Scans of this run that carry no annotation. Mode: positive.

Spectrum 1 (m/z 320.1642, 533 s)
92.0547 <6> 103.0578 <5> 107.0770 <6> 109.0387 <5> 112.9656 <7> 124.0798 <6> 130.0610 <19> 135.0852 <6> 136.0612 <19> 137.0599 <6> 140.0299 <7> 144.0699 <7> 145.0803 <6> 148.0596 <12> 154.0688 <8> 178.1214 <5> 254.0685 <6> 257.0641 <6> 259.0962 <10> 267.0884 <5> 271.1063 <6> 273.1013 <6> 274.0996 <6> 275.0776 <6> 276.0952 <13> 277.1031 <28> 278.1074 <11> 292.1252 <8> 293.1273 <10> 300.1512 <10> 301.1035 <27> 302.0917 <6> 303.1125 <6> 303.1632 <7> 304.1829 <5> 318.1255 <100>

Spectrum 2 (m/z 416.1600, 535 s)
91.0486 <3> 110.0578 <3> 112.0796 <4> 128.0490 <5> 130.0650 <54> 132.0820 <3> 137.0659 <4> 158.0576 <11> 159.0724 <8> 245.1217 <3> 259.0926 <5> 264.1115 <4> 267.0764 <5> 279.1522 <3> 281.1118 <5> 285.1174 <3> 290.0748 <6> 295.0797 <4> 298.1304 <5> 302.0966 <14> 303.1084 <4> 305.1264 <5> 306.1435 <3> 326.1191 <4> 328.0903 <4> 329.1052 <3> 332.2326 <3> 348.1330 <3> 368.2692 <3> 371.2042 <3> 391.2413 <3> 396.1479 <7> 397.1609 <5> 398.1328 <9> 414.1529 <13> 416.1566 <100>

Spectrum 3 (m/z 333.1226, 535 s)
103.0540 <4> 105.0564 <4> 107.0496 <4> 108.0912 <3> 109.0258 <5> 118.0702 <3> 123.0897 <3> 129.0670 <3> 129.9873 <3> 130.0627 <65> 131.0690 <13> 131.9980 <3> 146.0702 <3> 154.0647 <3> 155.0755 <4> 158.0597 <29> 159.0537 <3> 162.0475 <3> 256.0894 <5> 258.1189 <4> 259.1196 <4> 267.0802 <3> 269.1737 <3> 271.0856 <6> 272.1308 <3> 282.1556 <4> 287.1296 <5> 288.1075 <4> 291.1118 <4> 302.1228 <3> 313.1190 <3> 315.1219 <10> 316.1198 <6> 317.1060 <3> 331.1404 <5> 333.1261 <100>

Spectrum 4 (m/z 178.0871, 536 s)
94.0261 <16> 94.9215 <5> 95.0304 <100> 97.0612 <10> 103.0644 <18> 104.0516 <20> 105.0673 <12> 106.0556 <10> 107.0579 <37> 108.0336 <10> 109.0682 <7> 110.0073 <9> 117.0579 <9> 120.0541 <34> 121.0723 <13> 134.0485 <9> 136.1045 <10> 137.0792 <10> 162.0558 <12> 178.0862 <8>

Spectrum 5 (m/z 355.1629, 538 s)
98.0883 <2> 106.0527 <3> 109.0717 <2> 115.0503 <4> 120.0743 <4> 126.0538 <3> 129.0639 <2> 132.0621 <3> 146.0625 <3> 167.1593 <2> 181.0787 <4> 217.8934 <2> 242.0847 <2> 263.0523 <2> 267.1263 <2> 280.1631 <2> 281.0488 <2> 286.0676 <2> 288.0854 <2> 291.1030 <2> 294.1751 <4> 303.1064 <2> 304.0823 <2> 307.2417 <2> 309.1360 <2> 310.1581 <2> 314.1167 <2> 319.1173 <2> 321.1209 <3> 335.1211 <4> 335.2249 <5> 336.2059 <4> 338.1710 <4> 353.0309 <3> 353.2303 <5> 355.1631 <100>

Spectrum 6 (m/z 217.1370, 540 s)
91.0469 <42> 92.0499 <49> 99.0415 <45> 103.0598 <84> 104.0549 <39> 117.0616 <100> 117.9713 <17> 118.1153 <12> 120.0713 <43> 128.0425 <38> 130.0620 <31> 159.1077 <51>

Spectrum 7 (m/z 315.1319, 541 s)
102.0465 <2> 103.0504 <3> 105.0479 <3> 108.0733 <3> 109.0559 <2> 130.0627 <45> 131.0575 <3> 140.0439 <3> 158.0620 <15> 159.0627 <3> 269.0145 <2> 271.1186 <3> 274.1180 <2> 287.1202 <4> 288.1298 <2> 289.1219 <3> 296.1164 <3> 297.1122 <5> 297.2199 <2> 298.1591 <5> 299.1097 <6> 313.1479 <3> 315.1290 <100>

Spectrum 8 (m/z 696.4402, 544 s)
133.0885 <6> 268.1275 <5> 283.1280 <6> 285.1337 <5> 299.0364 <4> 300.0892 <5> 308.0761 <5> 309.1953 <9> 315.1320 <7> 347.1155 <5> 348.1015 <8> 352.1546 <5> 367.1407 <5> 386.1442 <5> 398.2351 <6> 414.1660 <6> 417.1742 <6> 425.1611 <5> 427.1557 <5> 434.1329 <6> 435.1457 <5> 436.1369 <7> 441.2709 <8> 449.1714 <12> 450.1750 <5> 454.1272 <6> 458.0850 <5> 464.2220 <5> 477.1503 <6> 494.1288 <6> 568.1292 <5> 679.4044 <69> 680.4083 <25> 681.3904 <5> 694.2814 <7> 696.4331 <100>

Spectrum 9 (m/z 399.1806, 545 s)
96.0385 <3> 105.0634 <3> 107.0400 <5> 115.0776 <3> 119.0599 <3> 130.0651 <8> 131.0690 <3> 142.0707 <3> 167.0650 <3> 257.0932 <3> 268.1053 <4> 280.1371 <10> 281.1121 <4> 282.1117 <9> 285.0852 <9> 288.1389 <3> 292.1161 <3> 294.1220 <9> 297.0691 <3> 308.1449 <3> 310.0923 <3> 312.1352 <19> 313.1334 <5> 325.1158 <3> 327.1743 <3> 335.1176 <4> 337.1771 <3> 345.2508 <3> 346.0520 <3> 355.1639 <7> 380.1543 <4> 380.2598 <4> 383.0678 <3> 383.1624 <5> 397.1772 <14> 399.1833 <100>

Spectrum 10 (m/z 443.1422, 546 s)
107.0545 <29> 123.0513 <27> 129.0670 <53> 130.0616 <38> 143.0553 <28> 145.0703 <29> 266.0659 <29> 278.1154 <29> 279.1201 <36> 283.1117 <33> 284.1250 <38> 286.1248 <69> 287.1283 <39> 288.1590 <30> 295.1024 <35> 300.1176 <49> 309.1164 <40> 333.1119 <33> 340.1904 <36> 368.1495 <33> 370.1292 <60> 371.1031 <29> 372.1579 <47> 373.1531 <29> 378.1453 <32> 388.0854 <35> 396.0954 <28> 398.0864 <34> 400.1567 <53> 403.1042 <29> 406.1454 <39> 421.1213 <35> 424.1859 <39> 425.1729 <55> 426.1906 <31> 441.1673 <100>

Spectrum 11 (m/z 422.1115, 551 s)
103.0502 <10> 106.9949 <9> 121.0239 <9> 130.0674 <13> 150.0692 <9> 264.0657 <11> 264.1981 <11> 266.1055 <16> 266.7896 <9> 278.2114 <9> 286.1129 <15> 287.0906 <14> 288.0836 <12> 291.1006 <17> 296.1103 <9> 306.0672 <11> 313.0991 <12> 314.1145 <11> 331.1420 <12> 333.1284 <9> 344.1021 <9> 349.1112 <13> 359.1268 <17> 360.1424 <17> 360.2408 <10> 362.0795 <10> 362.6633 <9> 364.1751 <9> 372.1590 <9> 377.1240 <24> 378.2839 <9> 379.1786 <9> 402.1741 <15> 404.1042 <100> 405.1102 <34> 420.1764 <19>

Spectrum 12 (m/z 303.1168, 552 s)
93.0549 <1> 99.0548 <5> 102.0454 <1> 103.0509 <1> 110.0756 <2> 113.1116 <3> 114.0502 <1> 115.0499 <4> 120.0785 <2> 128.0538 <1> 130.0634 <11> 132.0450 <4> 187.9812 <2> 189.0553 <2> 256.1270 <2> 257.0892 <3> 258.0833 <3> 259.0883 <15> 260.0903 <7> 267.1931 <2> 268.8702 <2> 270.0730 <6> 271.0810 <4> 273.1046 <2> 274.1425 <3> 275.1174 <2> 276.1232 <2> 279.0762 <2> 283.0777 <2> 284.1375 <22> 285.1015 <21> 286.0967 <5> 287.0807 <20> 288.0767 <12> 301.1169 <3> 303.1127 <100>

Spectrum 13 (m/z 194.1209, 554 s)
94.9859 <15> 98.0627 <21> 104.0456 <7> 105.0631 <25> 107.0455 <23> 107.9578 <18> 108.0746 <100> 109.0820 <21> 113.9591 <13> 117.0875 <23> 119.0530 <26> 121.0108 <19> 122.0929 <27> 123.1208 <25> 124.0605 <14> 133.0639 <18> 135.0921 <17> 139.1214 <5> 166.1185 <28>

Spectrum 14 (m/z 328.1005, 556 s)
93.0474 <18> 95.0233 <53> 98.0771 <18> 101.0600 <15> 104.0455 <16> 107.0442 <34> 110.0618 <15> 113.0285 <16> 115.0480 <19> 123.0590 <16> 130.0562 <22> 136.0736 <20> 146.0836 <17> 147.0715 <16> 152.0602 <18> 241.0757 <18> 258.0990 <31> 262.1023 <28> 265.0958 <31> 270.1126 <61> 272.0821 <17> 281.0909 <24> 282.0991 <63> 283.1282 <21> 284.1138 <100> 285.1346 <18> 293.0943 <23> 294.0507 <21> 296.1073 <18> 298.2199 <16> 299.0666 <15> 309.1264 <41> 311.1066 <41> 320.1091 <18> 324.1492 <16> 326.1293 <77>

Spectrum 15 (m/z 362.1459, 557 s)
92.0465 <26> 103.0667 <24> 115.0454 <24> 117.0551 <39> 120.0733 <45> 130.0650 <80> 131.0664 <48> 144.0903 <27> 158.0774 <25> 170.0587 <25> 253.0285 <29> 269.0838 <69> 274.0909 <24> 274.1564 <26> 275.1233 <37> 277.0691 <70> 278.0988 <25> 284.1591 <28> 286.1572 <30> 287.0815 <29> 294.1073 <29> 296.1624 <24> 301.0992 <31> 303.1133 <29> 317.1196 <47> 318.1252 <38> 322.1199 <65> 330.1410 <36> 331.9376 <29> 335.0623 <29> 341.1662 <29> 342.1018 <32> 343.1308 <57> 344.1429 <31> 345.1852 <61> 360.1595 <100>

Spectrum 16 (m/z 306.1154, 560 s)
91.0572 <46> 95.0386 <49> 107.0758 <33> 109.0729 <77> 110.0275 <38> 115.0541 <100> 117.0512 <40> 118.0662 <36> 120.0628 <43> 124.0607 <28> 141.0517 <47> 146.0738 <23> 171.1111 <37> 258.1668 <26> 259.1133 <52> 259.1945 <30> 260.1025 <83> 261.0423 <27> 262.1699 <32> 273.1201 <54> 275.0840 <67> 276.1180 <31> 277.1176 <31> 278.1045 <26> 280.0936 <42> 283.1171 <33> 284.1394 <37> 286.1189 <55> 287.0885 <36> 289.0987 <69> 289.2199 <39> 290.1073 <44> 292.1398 <43> 302.0928 <33> 304.1487 <45> 304.2237 <57>

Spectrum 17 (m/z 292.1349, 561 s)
91.0479 <5> 94.0656 <6> 103.0509 <19> 107.0668 <6> 120.0723 <4> 130.0642 <100> 131.0688 <9> 158.0597 <17> 159.0627 <7> 250.1091 <5> 275.1137 <5> 290.1346 <6>

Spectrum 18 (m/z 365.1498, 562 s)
91.0518 <2> 103.0522 <10> 107.0466 <4> 108.0512 <2> 110.0704 <2> 115.0429 <2> 118.0617 <3> 123.0760 <2> 130.0636 <4> 132.0472 <2> 146.0692 <2> 147.0561 <2> 230.0681 <2> 262.0651 <2> 263.1269 <2> 268.0966 <3> 273.1809 <2> 276.1222 <3> 278.1209 <2> 292.0859 <3> 293.0758 <3> 303.1589 <3> 304.1395 <3> 305.1082 <2> 317.1026 <2> 319.0847 <2> 321.1357 <2> 322.1545 <2> 326.1257 <2> 328.0997 <2> 345.1122 <3> 347.2872 <2> 348.1262 <7> 362.2722 <2> 363.1594 <8> 365.1512 <100>

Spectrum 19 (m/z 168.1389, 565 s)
104.9085 <15> 108.0690 <41> 109.0721 <47> 115.0533 <100> 116.0552 <51> 122.0701 <44> 127.0637 <47> 133.0738 <38> 151.9875 <16>

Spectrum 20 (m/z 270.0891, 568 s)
89.0384 <11> 97.0556 <14> 98.0962 <11> 99.0715 <10> 104.0467 <12> 105.0627 <17> 107.0528 <28> 108.0561 <18> 109.0234 <11> 110.0516 <9> 115.0616 <12> 116.0452 <35> 118.0710 <19> 121.0921 <10> 123.0544 <11> 124.0563 <14> 127.0470 <11> 129.0639 <19> 130.0636 <8> 133.0587 <12> 136.0544 <17> 139.0334 <21> 140.0517 <100> 141.0493 <36> 142.0735 <10> 148.1001 <10> 166.0585 <10> 167.0695 <12> 181.2335 <11> 185.0015 <11> 185.0711 <17> 185.2009 <12> 213.0739 <11> 243.1169 <12> 263.0815 <12> 268.0979 <25>

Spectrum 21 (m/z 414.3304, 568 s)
96.0392 <4> 97.0257 <4> 99.0367 <4> 100.0158 <3> 112.0231 <5> 112.0623 <3> 114.9715 <4> 121.0254 <3> 122.1191 <3> 152.0825 <3> 174.0567 <3> 254.0896 <3> 255.0556 <3> 257.1464 <4> 283.1245 <4> 284.1153 <7> 285.0985 <4> 294.1048 <4> 295.1608 <3> 299.1272 <4> 313.1224 <3> 314.3105 <4> 328.0893 <4> 344.1276 <3> 352.1567 <3> 356.1043 <4> 368.0890 <3> 380.3008 <4> 391.1666 <3> 396.1732 <3> 397.1961 <6> 398.1463 <7> 399.1578 <7> 412.1500 <5> 412.3585 <4> 414.3331 <100>

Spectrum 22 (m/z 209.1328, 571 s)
93.0545 <7> 94.0599 <11> 95.0302 <5> 103.0518 <9> 104.0668 <7> 106.0621 <8> 107.0568 <30> 108.0587 <6> 109.0822 <8> 111.0565 <5> 115.0492 <19> 116.0635 <5> 119.0460 <5> 120.0531 <4> 121.0755 <100> 122.0823 <13> 124.1347 <5> 132.0668 <7> 135.0982 <6> 136.0912 <6> 137.1138 <6> 138.1318 <6> 145.0662 <4> 147.0938 <10> 148.0780 <12> 163.1436 <6> 166.1401 <5> 168.0894 <5> 191.1130 <4>

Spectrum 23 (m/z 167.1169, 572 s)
80.0406 <13> 93.0544 <18> 94.0575 <14> 95.0536 <34> 97.0075 <15> 97.0713 <35> 105.0518 <41> 108.0676 <19> 111.0732 <37> 114.9133 <7> 115.0611 <22> 116.0495 <17> 124.0521 <20> 124.9994 <38> 125.0694 <100> 126.0054 <16> 126.0804 <12> 141.0557 <11> 148.0780 <16>

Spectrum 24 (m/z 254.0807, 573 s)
91.0390 <5> 92.0421 <4> 95.0812 <5> 97.0103 <3> 101.0293 <7> 102.0443 <28> 103.0368 <3> 105.0466 <10> 107.0642 <5> 112.0639 <4> 114.0463 <4> 115.0471 <8> 116.0575 <6> 119.0733 <5> 122.0750 <4> 128.0473 <10> 128.1168 <4> 129.0567 <25> 130.1651 <5> 132.1553 <3> 133.0753 <3> 135.0840 <5> 145.0995 <5> 146.0938 <7> 147.0932 <11> 149.0630 <4> 154.0596 <4> 155.0590 <7> 167.0689 <10> 169.0781 <5> 180.0863 <3> 197.0606 <4> 238.1221 <4> 252.1087 <4> 252.1783 <5> 254.0795 <100>

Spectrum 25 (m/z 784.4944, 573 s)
115.0856 <22> 276.0851 <29> 283.1194 <24> 293.0843 <27> 299.1365 <21> 332.1123 <21> 354.0879 <35> 367.1574 <24> 369.0982 <21> 386.1902 <22> 389.1460 <23> 391.9953 <21> 395.1076 <28> 405.2130 <21> 424.1600 <23> 425.1759 <22> 434.1257 <22> 445.0883 <22> 448.0708 <24> 452.2021 <26> 457.1844 <22> 497.0569 <23> 515.0135 <24> 523.2187 <21> 542.2052 <24> 558.1421 <26> 574.2056 <23> 578.0659 <22> 600.2460 <23> 626.1140 <26> 641.2371 <21> 722.0081 <23> 756.2091 <22> 767.4703 <60> 768.4335 <28> 784.4994 <100>

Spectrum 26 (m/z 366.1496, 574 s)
128.0525 <25> 129.0650 <36> 130.0670 <36> 137.0390 <27> 168.0594 <26> 184.0218 <32> 209.1551 <26> 256.1139 <25> 268.1165 <37> 273.1330 <39> 277.1668 <29> 286.0763 <26> 293.2368 <33> 294.2192 <28> 305.1184 <28> 307.0191 <24> 313.1158 <24> 321.1152 <43> 322.1548 <26> 323.0416 <26> 323.2209 <26> 324.1227 <34> 331.1884 <26> 332.1117 <81> 333.1156 <44> 333.2383 <25> 336.1456 <71> 340.1824 <27> 345.1153 <31> 347.1260 <41> 348.1123 <45> 349.0904 <25> 350.1648 <40> 351.1252 <52> 364.1646 <100> 364.3387 <28>

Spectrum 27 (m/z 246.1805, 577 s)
86.0644 <8> 87.0646 <12> 91.0579 <8> 95.0732 <8> 97.0856 <5> 98.0892 <71> 100.0181 <6> 100.0676 <10> 102.0424 <6> 103.0525 <6> 105.0610 <11> 107.0647 <10> 108.0690 <32> 109.0844 <31> 110.0621 <11> 112.0749 <100> 113.0946 <6> 114.0876 <90> 115.0444 <11> 117.1145 <6> 120.0542 <5> 124.1096 <28> 125.0870 <9> 126.0498 <11> 127.0584 <22> 130.0583 <8> 132.0745 <13> 133.0697 <6> 140.1044 <17> 141.0554 <8> 141.1066 <8> 142.0752 <6> 157.8949 <6> 158.1188 <34> 202.1389 <8> 202.9174 <6>

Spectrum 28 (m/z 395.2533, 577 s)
96.0410 <5> 98.0596 <9> 105.0777 <4> 117.0692 <5> 120.0392 <4> 122.0601 <6> 124.1036 <4> 131.0682 <5> 135.0720 <3> 140.0347 <4> 214.0374 <3> 260.0721 <4> 262.2183 <6> 263.1277 <5> 266.0936 <4> 278.1368 <3> 282.1295 <4> 283.0941 <4> 288.1699 <4> 290.2056 <23> 291.1025 <6> 301.1199 <4> 310.1712 <3> 314.1343 <4> 325.1509 <4> 333.2500 <4> 350.2933 <3> 351.2719 <3> 352.2561 <5> 356.1148 <4> 377.2215 <10> 378.1476 <5> 379.1434 <7> 380.1397 <4> 393.1540 <12> 395.2492 <100>

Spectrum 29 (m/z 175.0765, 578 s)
102.9717 <29> 103.0523 <37> 104.0437 <100> 105.0284 <33> 106.0620 <50> 107.0640 <31> 112.0182 <51> 116.1476 <19> 130.0593 <40> 139.0535 <33> 148.0693 <37> 150.0632 <19>

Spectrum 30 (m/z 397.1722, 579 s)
96.0435 <30> 97.0406 <9> 98.0601 <24> 99.0467 <12> 108.0794 <9> 115.0666 <7> 116.0420 <7> 126.0850 <8> 130.0649 <23> 136.0659 <11> 143.0720 <8> 158.0563 <12> 210.0945 <7> 240.1223 <27> 262.2151 <8> 263.1113 <7> 267.1125 <17> 269.1050 <7> 282.1309 <7> 285.0975 <14> 286.1266 <14> 290.2102 <42> 312.1343 <10> 313.1160 <11> 320.0640 <11> 324.1091 <8> 328.1066 <7> 353.1468 <7> 376.0770 <8> 377.2183 <22> 379.2337 <10> 380.1257 <14> 381.1779 <32> 382.1643 <10> 389.2054 <8> 395.2539 <100>

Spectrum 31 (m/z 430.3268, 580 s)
94.0545 <8> 110.0903 <5> 111.0508 <6> 113.9972 <5> 156.0703 <8> 173.0792 <5> 258.0267 <6> 266.1466 <5> 267.1031 <8> 275.1418 <5> 287.1410 <10> 293.1087 <10> 299.1115 <7> 300.1298 <9> 302.1384 <7> 316.1017 <6> 317.0829 <7> 322.1223 <7> 332.1813 <6> 337.1575 <5> 366.2218 <6> 368.1563 <6> 377.1031 <7> 379.2141 <5> 384.2855 <5> 388.1306 <6> 395.1373 <6> 396.1211 <10> 402.0931 <6> 404.1621 <9> 412.3211 <9> 414.1335 <7> 415.2508 <6> 428.1446 <9> 428.3071 <14> 430.3238 <100>

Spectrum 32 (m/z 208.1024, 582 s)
91.0511 <14> 93.0514 <11> 94.0620 <16> 102.0439 <6> 103.0522 <28> 104.0533 <7> 106.0588 <12> 115.0512 <19> 116.0459 <5> 117.0539 <17> 118.0635 <33> 119.0651 <6> 120.0431 <100> 121.0574 <10> 128.0491 <17> 129.0634 <6> 130.0632 <73> 131.0701 <55> 132.0721 <8> 137.0526 <18> 143.0729 <5> 144.0808 <39> 145.0874 <13> 146.0972 <26> 148.0341 <9> 163.1193 <7> 208.0986 <5>

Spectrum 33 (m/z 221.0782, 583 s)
89.0319 <11> 93.0467 <15> 94.0635 <15> 99.0740 <11> 103.0456 <13> 104.0497 <9> 106.0546 <14> 108.0653 <14> 109.0675 <12> 112.0306 <14> 113.0357 <10> 113.0860 <13> 114.0453 <12> 115.0538 <100> 116.0561 <14> 122.0841 <11> 125.0484 <10> 126.0439 <13> 131.0960 <13> 133.0855 <12> 135.0897 <32> 138.0320 <10> 139.0540 <49> 140.0468 <82> 141.0426 <21> 142.0656 <16> 146.0836 <21> 151.1158 <15> 155.0541 <11> 161.1516 <10> 167.0534 <19> 168.0700 <14> 169.0842 <11> 177.1429 <11> 193.0611 <10> 221.0746 <63>

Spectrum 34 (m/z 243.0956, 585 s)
91.0489 <6> 102.0448 <6> 103.0517 <100> 104.0499 <25> 116.0477 <27> 117.0539 <9> 118.0633 <25> 130.0583 <13> 145.0738 <8>

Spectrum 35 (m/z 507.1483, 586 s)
265.0678 <100> 266.0772 <8> 267.0755 <4> 306.0888 <12> 505.1823 <5>

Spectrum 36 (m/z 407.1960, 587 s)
110.1407 <3> 122.0530 <4> 130.0662 <4> 154.1077 <3> 260.0934 <3> 269.1088 <8> 270.0869 <5> 271.1217 <9> 274.1045 <6> 278.0879 <6> 284.1496 <4> 285.1411 <6> 290.2010 <3> 291.1089 <4> 295.0464 <3> 296.1512 <3> 299.1325 <3> 300.1245 <8> 302.1379 <3> 312.3333 <3> 323.1843 <5> 335.1533 <5> 336.1007 <3> 345.1631 <14> 354.0462 <3> 356.1423 <3> 361.1447 <7> 363.1598 <6> 363.2094 <6> 371.1258 <5> 373.1398 <3> 376.1334 <10> 378.0879 <3> 387.1645 <5> 405.1675 <3> 407.1912 <100>

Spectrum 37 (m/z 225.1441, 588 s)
93.0716 <7> 102.0433 <14> 103.0518 <8> 109.0989 <7> 113.0345 <4> 114.0388 <7> 115.0542 <45> 116.0536 <12> 117.0764 <5> 128.0507 <18> 129.0600 <17> 130.0600 <9> 140.0458 <17> 141.0580 <11> 142.0623 <5> 146.0654 <5> 154.0638 <100> 155.0701 <43> 156.0738 <12> 177.1350 <8> 181.0750 <22> 182.0909 <22> 183.1033 <8>

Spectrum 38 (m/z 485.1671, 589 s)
103.0515 <44> 104.0524 <8> 108.0675 <6> 116.0463 <15> 117.0532 <4> 118.0643 <24> 119.0673 <7> 130.0650 <29> 145.0775 <41> 146.0741 <10> 154.0713 <4> 157.0632 <10> 158.0691 <6> 170.0692 <19> 172.0888 <100> 173.0889 <8> 183.0704 <5> 198.0664 <20> 199.1035 <5> 216.0752 <27> 243.0869 <99> 244.0824 <25> 309.1039 <5> 313.1336 <4> 447.2383 <5> 483.1793 <8> 485.1667 <13>

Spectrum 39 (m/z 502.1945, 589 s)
91.0515 <6> 103.0501 <10> 104.0514 <9> 116.0436 <8> 121.0656 <7> 130.0625 <22> 145.0811 <10> 146.0708 <10> 172.0904 <12> 173.0863 <13> 198.0725 <7> 216.0785 <19> 239.0985 <6> 243.0868 <100> 244.0930 <18> 245.1203 <9> 265.0930 <8> 266.0773 <7> 276.1126 <7> 284.1057 <9> 299.1026 <10> 337.0655 <7> 346.1189 <8> 365.1234 <9> 367.1730 <7> 370.1923 <8> 384.1814 <7> 389.2502 <7> 400.2065 <7> 411.1477 <6> 454.1627 <7> 466.2621 <8> 487.1683 <11> 499.2133 <6> 500.2101 <10> 502.1908 <29>

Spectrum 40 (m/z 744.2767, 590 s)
96.0155 <71> 108.0499 <59> 136.0394 <70> 244.0765 <55> 277.0855 <66> 298.0284 <54> 300.1288 <53> 306.0942 <96> 333.1045 <67> 336.1247 <93> 347.0719 <82> 347.9859 <68> 365.1476 <71> 367.1823 <53> 369.2066 <53> 376.1481 <55> 378.1086 <53> 422.0425 <61> 430.1954 <57> 436.0527 <68> 440.9895 <54> 441.1624 <68> 453.2150 <76> 476.1482 <72> 481.1106 <58> 485.1804 <74> 492.0973 <58> 501.0680 <80> 503.2230 <63> 504.0963 <100> 505.1039 <70> 527.1451 <83> 608.2399 <55> 609.1666 <68> 636.2591 <57> 742.3396 <83>

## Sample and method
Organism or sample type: Bacteria (unidentified marine isolate)
Instrument: micrOTOF-Q II
Run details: material: bacterial culture extract; insecticidal activity class: C; method: C18 reverse phase, ESI positive, micrOTOF-Q II; medium: A1 liquid medium; extract: ethyl acetate
Data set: Dataset Creation from GNPS Molcular Networking
